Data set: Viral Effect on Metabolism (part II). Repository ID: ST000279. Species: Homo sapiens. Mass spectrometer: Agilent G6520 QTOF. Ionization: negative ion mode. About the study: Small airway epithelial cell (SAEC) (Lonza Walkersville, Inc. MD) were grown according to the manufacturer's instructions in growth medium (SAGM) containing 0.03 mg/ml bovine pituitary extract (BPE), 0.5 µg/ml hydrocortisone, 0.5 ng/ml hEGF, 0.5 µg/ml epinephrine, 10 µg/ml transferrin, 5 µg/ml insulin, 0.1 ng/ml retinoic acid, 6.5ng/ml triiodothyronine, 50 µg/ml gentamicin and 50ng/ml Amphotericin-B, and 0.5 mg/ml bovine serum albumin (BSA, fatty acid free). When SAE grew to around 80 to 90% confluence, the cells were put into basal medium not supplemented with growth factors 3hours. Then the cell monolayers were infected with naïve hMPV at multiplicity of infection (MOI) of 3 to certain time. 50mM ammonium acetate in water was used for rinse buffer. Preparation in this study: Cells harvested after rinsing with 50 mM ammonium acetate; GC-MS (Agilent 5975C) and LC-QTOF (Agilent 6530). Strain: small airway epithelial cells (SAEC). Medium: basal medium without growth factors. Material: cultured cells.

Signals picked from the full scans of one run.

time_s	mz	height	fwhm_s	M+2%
10	248.048	1.4e3	7	-
16	307.015	1.4e3	6	-
17	263.041	2.0e3	9	-
17	327.017	1.3e3	7	-
18	291.098	1.3e3	7	-
20	271.018	1.3e3	20	-
22	269.249	1.2e3	17	-
26	263.043	2.3e3	9	-
33	325.183	1.5e3	62	-
33	291.102	1.2e3	22	-
34	262.074	1.4e3	38	-
34	174.959	1.3e3	12	-
35	135.971	1.1e3	83	-
35	265.026	1.1e3	41	-
38	447.275	9.9e2	12	-
38	334.144	1.1e3	13	-
40	419.240	1.1e3	38	-
41	248.052	1.5e3	13	-
41	344.990	1.4e3	25	-
47	365.112	9.9e2	9	-
48	307.011	1.6e3	18	-
48	287.096	1.1e3	7	-
51	339.200	1.1e3	57	-
51	210.922	1.0e3	24	-
52	345.089	1.7e3	12	-
52	312.985	1.3e3	39	-
54	263.041	2.4e3	32	-
56	271.012	1.3e3	6	-
56	186.974	1.0e3	20	-
57	248.052	1.6e3	6	-
58	262.071	1.4e3	23	-
59	183.007	1.4e3	57	-
59	263.099	1.1e3	11	-
60	263.043	2.3e3	6	-
62	248.049	1.5e3	5	-
62	265.148	1.3e3	41	-
62	344.985	1.3e3	7	-
64	444.972	1.7e3	54	-
65	263.040	2.4e3	9	-
65	210.925	1.4e3	17	-
67	194.986	1.3e3	68	-
68	291.101	1.3e3	33	-
68	134.975	1.0e3	7	-
69	447.276	1.1e3	6	-
70	248.051	1.7e3	31	-
71	365.109	1.3e3	53	-
72	345.088	1.6e3	43	-
73	156.951	1.0e3	43	-
74	844.946	1.6e3	46	-
74	276.048	1.1e3	44	-
75	263.044	2.5e3	24	-
76	262.074	1.4e3	14	-
76	192.070	1.1e3	23	-
78	116.999	9.9e2	44	-
79	174.956	1.5e3	41	-
79	210.922	1.0e3	25	-
81	263.040	2.3e3	30	-
81	183.007	1.6e3	29	-
81	271.017	1.4e3	26	-
81	316.063	1.1e3	21	-
82	194.939	1.5e3	58	-
83	327.015	1.7e3	89	-
84	394.975	1.8e3	43	-
84	344.986	1.4e3	23	-
85	287.099	1.1e3	34	-
86	250.035	1.1e3	19	-
87	265.026	1.2e3	22	-
88	244.987	9.8e2	11	-
89	344.984	1.2e3	17	-
90	208.935	1.6e3	26	-
91	234.048	1.3e3	95	-
92	450.357	2.8e3	15	-
92	452.338	2.1e3	14	-
93	426.285	3.3e3	15	-
93	225.080	2.5e3	58	-
93	422.326	1.6e3	15	-
94	280.984	3.0e3	92	-
94	455.316	2.4e3	9	-
94	347.013	1.0e3	13	-
94	258.921	1.0e3	25	-
95	325.184	1.3e3	8	-
95	271.015	1.1e3	11	-
95	127.002	1.0e3	13	-
96	311.169	1.5e3	60	-
96	427.288	1.1e3	13	-
96	534.303	1.1e3	13	-
96	570.469	1.0e3	7	-
97	598.538	1.8e3	7	-
97	336.326	1.3e3	6	-
98	536.502	3.7e3	7	-
98	538.519	2.7e3	5	-
98	205.160	2.5e3	6	-
98	343.170	2.0e3	4	-
98	242.175	1.6e3	9	-
98	212.073	1.1e3	42	-
99	490.878	3.6e3	6	-
99	426.875	3.3e3	6	-
99	205.159	2.4e3	9	-
99	60.994	2.4e3	10	-
99	318.903	2.3e3	6	-
99	596.523	2.2e3	6	-
99	432.865	2.2e3	6	-
99	316.906	1.9e3	5	-
99	269.247	1.4e3	69	-
99	352.856	1.3e3	46	-
99	388.817	1.2e3	11	-
100	223.028	3.4e3	8	-
100	492.874	2.9e3	6	-
100	337.233	2.0e3	23	-
100	282.927	1.8e3	4	-
100	969.003	1.5e3	14	-
100	354.854	1.1e3	44	-
100	388.814	1.1e3	44	-
101	805.597	2.3e3	7	-
101	802.580	1.9e3	7	-
101	389.321	1.3e3	5	-
102	822.574	2.1e3	9	-
102	116.999	1.0e3	20	-
102	808.582	9.8e2	7	-
103	738.494	2.9e3	9	-
103	781.473	2.5e3	6	-
103	623.367	1.8e3	4	-
103	565.331	1.7e3	5	-
103	752.539	1.6e3	23	-
103	781.559	1.5e3	24	-
103	194.056	1.4e3	28	-
103	624.383	1.4e3	4	-
103	420.239	1.4e3	5	-
103	672.463	1.2e3	5	-
103	799.488	1.2e3	8	-
103	809.447	1.0e3	6	-
104	448.263	3.7e3	7	-
104	414.252	3.4e3	12	-
104	564.341	2.2e3	7	-
104	462.280	1.8e3	15	-
104	773.467	1.8e3	12	-
104	633.393	1.7e3	10	-
104	590.347	1.6e3	7	-
104	132.996	1.5e3	114	-
104	662.367	1.5e3	8	-
104	495.284	1.4e3	14	-
104	428.267	1.3e3	6	-
104	777.432	1.1e3	10	-
104	629.364	1.0e3	10	-
104	364.239	9.8e2	12	-
105	475.300	3.3e3	17	-
105	502.251	2.9e3	7	-
105	334.146	2.6e3	10	-
105	418.250	2.5e3	5	-
105	220.065	2.5e3	10	-
105	255.027	2.3e3	47	-
105	637.357	2.0e3	10	-
105	621.344	1.6e3	7	-
105	636.363	1.5e3	9	-
105	539.311	1.3e3	10	-
105	566.317	1.2e3	6	-
105	350.111	1.2e3	8	-
105	383.122	1.2e3	13	-
105	366.150	1.1e3	10	-
105	528.286	1.1e3	7	-
105	492.287	1.0e3	6	-
105	541.285	1.0e3	5	-
106	202.054	3.7e3	9	-
106	291.103	3.5e3	9	-
106	609.352	3.4e3	17	-
106	174.059	3.3e3	12	-
106	616.469	2.6e3	23	-
106	365.111	2.5e3	8	-
106	391.238	2.4e3	8	-
106	661.372	2.3e3	8	-
106	388.133	2.2e3	8	-
106	556.323	2.1e3	19	-
106	460.288	2.0e3	10	-
106	513.289	1.8e3	10	-
106	543.302	1.8e3	6	-
106	361.189	1.8e3	8	-
106	545.292	1.8e3	5	-
106	494.294	1.7e3	9	-
106	554.337	1.5e3	21	-
106	775.436	1.5e3	15	-
106	444.254	1.5e3	13	-
106	649.349	1.4e3	9	-
106	733.534	1.3e3	6	-
106	505.281	1.3e3	7	-
106	430.249	1.3e3	18	-
106	423.096	1.3e3	6	-
106	234.052	1.3e3	10	-
106	174.957	1.1e3	9	-
106	620.315	1.1e3	6	-
106	575.309	1.1e3	7	-
106	406.243	1.1e3	9	-
106	276.103	1.1e3	7	-
106	566.309	9.9e2	11	-
106	580.346	9.8e2	6	-
107	489.289	3.2e3	17	41
107	274.053	3.2e3	7	-
107	325.020	3.1e3	7	-
107	351.095	3.0e3	9	-
107	515.289	2.9e3	11	-
107	345.091	2.8e3	8	-
107	205.054	2.7e3	13	-
107	339.032	2.6e3	7	-
107	275.105	2.6e3	43	-
107	417.265	2.6e3	15	-
107	617.357	2.2e3	6	-
107	318.149	2.0e3	13	-
107	257.046	2.0e3	14	-
107	488.274	1.9e3	6	-
107	625.391	1.9e3	11	-
107	262.074	1.9e3	18	-
107	404.233	1.8e3	13	-
107	689.368	1.6e3	6	-
107	497.277	1.6e3	8	-
107	574.312	1.6e3	8	-
107	516.285	1.5e3	7	-
107	499.282	1.4e3	10	-
107	511.305	1.4e3	9	-
107	505.272	1.3e3	15	-
107	549.291	1.3e3	5	-
107	289.076	1.3e3	11	-
107	619.336	1.3e3	5	-
107	538.324	1.2e3	17	-
107	422.114	1.1e3	4	-
107	690.360	1.1e3	6	-
107	430.971	1.1e3	11	-
107	679.366	1.0e3	6	-
107	390.129	1.0e3	10	-
107	373.225	9.8e2	4	-
108	591.336	3.2e3	19	-
108	463.285	2.8e3	9	-
108	635.361	2.7e3	17	-
108	503.278	2.5e3	17	-
108	592.331	2.4e3	10	-
108	304.170	2.4e3	12	-
108	472.255	2.4e3	9	-
108	531.289	1.9e3	11	-
108	514.293	1.9e3	5	-
108	664.346	1.7e3	8	-
108	192.070	1.6e3	18	-
108	530.302	1.5e3	11	-
108	419.245	1.5e3	8	-
108	261.127	1.4e3	24	-
108	392.237	1.4e3	7	-
108	500.265	1.4e3	10	-
108	456.258	1.3e3	10	-
108	276.050	1.3e3	5	-
108	232.925	1.2e3	5	-
108	603.347	1.2e3	16	-
108	518.298	1.2e3	5	-
108	540.313	1.1e3	8	-
108	547.298	1.1e3	8	-
109	461.287	3.7e3	18	-
109	517.282	2.8e3	8	-
109	529.288	2.4e3	9	-
109	204.913	2.3e3	13	-
109	583.343	1.9e3	5	-
109	519.287	1.3e3	9	-
109	548.291	1.3e3	7	-
109	502.340	1.1e3	14	-
109	173.957	1.1e3	24	-
109	563.350	1.0e3	10	-
110	188.940	3.7e3	10	-
110	795.548	1.8e3	15	-
110	750.542	1.6e3	12	-
110	134.973	9.9e2	18	-
111	734.531	3.5e3	18	104
111	176.983	1.9e3	16	-
111	768.522	1.1e3	22	-
111	318.260	1.0e3	8	-
112	738.505	2.6e3	15	-
112	573.482	2.0e3	18	-
112	457.276	1.3e3	6	-
112	429.258	1.0e3	9	-
113	599.377	2.3e3	20	-
113	583.351	2.0e3	10	-
113	758.558	1.5e3	7	-
113	556.330	1.4e3	17	-
113	450.320	1.3e3	13	-
113	406.251	1.1e3	12	-
114	347.212	1.8e3	21	-
114	511.322	1.4e3	7	-
114	580.358	1.3e3	14	-
114	697.300	1.2e3	9	-
115	449.290	3.5e3	17	-
115	842.587	3.1e3	18	-
115	435.285	3.1e3	12	-
115	463.300	2.7e3	8	-
115	597.522	2.6e3	18	-
115	814.556	2.4e3	21	-
115	510.488	1.8e3	15	-
115	840.571	1.4e3	13	-
115	364.234	1.4e3	17	-
115	740.505	1.3e3	16	-
115	702.507	1.1e3	7	-
115	669.445	1.0e3	25	-
116	494.869	3.5e3	16	-
116	646.611	3.2e3	25	-
116	449.340	3.1e3	18	-
116	476.334	2.4e3	6	-
116	653.530	1.9e3	17	-
116	750.551	1.9e3	12	-
116	391.246	1.7e3	11	-
116	682.589	1.5e3	27	-
116	282.252	1.5e3	24	-
116	774.550	1.5e3	7	-
116	870.612	1.3e3	15	-
116	491.879	1.3e3	8	-
116	782.551	1.3e3	14	-
116	537.337	1.2e3	18	-
116	695.311	1.2e3	9	-
116	784.559	1.1e3	6	-
116	496.863	1.0e3	12	-
117	224.029	3.3e3	12	-
117	802.583	2.7e3	19	-
117	508.471	2.1e3	18	-
117	167.041	1.7e3	9	-
117	284.925	1.6e3	19	-
117	594.510	1.4e3	18	-
117	679.553	1.4e3	16	-
117	624.408	1.3e3	11	-
117	672.475	1.3e3	6	-
117	645.449	1.2e3	16	-
117	570.487	1.2e3	12	-
117	457.285	1.1e3	7	-
117	872.631	1.0e3	12	-
118	389.323	3.4e3	18	-
118	423.110	3.3e3	21	-
118	91.023	3.1e3	12	-
118	486.897	2.6e3	17	-
118	759.566	2.3e3	25	-
118	373.292	2.3e3	21	-
118	415.301	1.9e3	15	-
118	708.643	1.9e3	19	-
118	625.502	1.8e3	15	-
118	730.540	1.6e3	5	-
118	459.375	1.5e3	15	-
118	419.259	1.2e3	8	-
118	495.140	1.2e3	18	-
118	808.603	1.2e3	13	-
118	618.480	1.1e3	20	-
118	649.633	1.0e3	19	-
119	534.486	2.5e3	18	-
119	242.176	2.3e3	18	-
119	651.517	2.3e3	17	-
119	343.321	2.0e3	14	-
119	830.603	1.8e3	24	-
119	643.431	1.4e3	19	-
119	748.540	1.2e3	11	-
119	387.297	1.0e3	6	-
119	704.612	1.0e3	15	-
120	239.237	3.5e3	18	-
120	539.522	3.2e3	17	-
120	401.321	2.2e3	19	-
120	706.630	1.9e3	20	-
120	832.588	1.9e3	12	88
120	342.299	1.8e3	7	-
120	716.533	1.4e3	19	-
120	714.524	1.3e3	16	-
120	299.115	1.3e3	18	-
120	774.558	1.2e3	7	-
120	683.590	1.2e3	10	-
120	568.494	1.1e3	17	-
120	726.526	1.1e3	11	-
120	433.871	1.0e3	15	-
121	699.517	2.4e3	17	-
121	697.479	1.8e3	30	-
121	1001.584	1.3e3	10	-
121	1029.608	1.2e3	11	-
121	1027.599	1.1e3	10	-
121	657.483	9.9e2	11	-
122	503.160	3.6e3	17	-
122	648.627	2.3e3	24	-
122	434.864	2.2e3	16	-
122	599.534	2.1e3	8	-
122	502.892	2.1e3	16	-
122	75.009	2.1e3	17	-
122	313.284	1.3e3	7	-
122	399.313	1.2e3	15	-
122	680.579	1.1e3	23	-
122	860.603	1.1e3	10	-
122	728.190	1.0e3	14	-
123	506.885	3.2e3	16	-
123	135.044	1.9e3	8	-
123	644.595	1.4e3	19	-
123	375.307	1.1e3	19	-
124	123.011	2.9e3	22	-
124	233.190	2.8e3	14	-
124	161.046	1.7e3	22	-
124	386.817	1.3e3	24	-
124	472.178	1.2e3	18	-
124	265.253	1.2e3	16	-
125	133.065	3.5e3	16	-
125	741.182	2.1e3	18	-
125	235.176	2.0e3	15	-
125	461.294	1.5e3	5	-
125	342.294	1.5e3	4	-
125	145.051	1.4e3	20	-
125	908.053	1.1e3	39	-
126	474.222	3.7e3	19	-
126	265.109	3.4e3	16	-
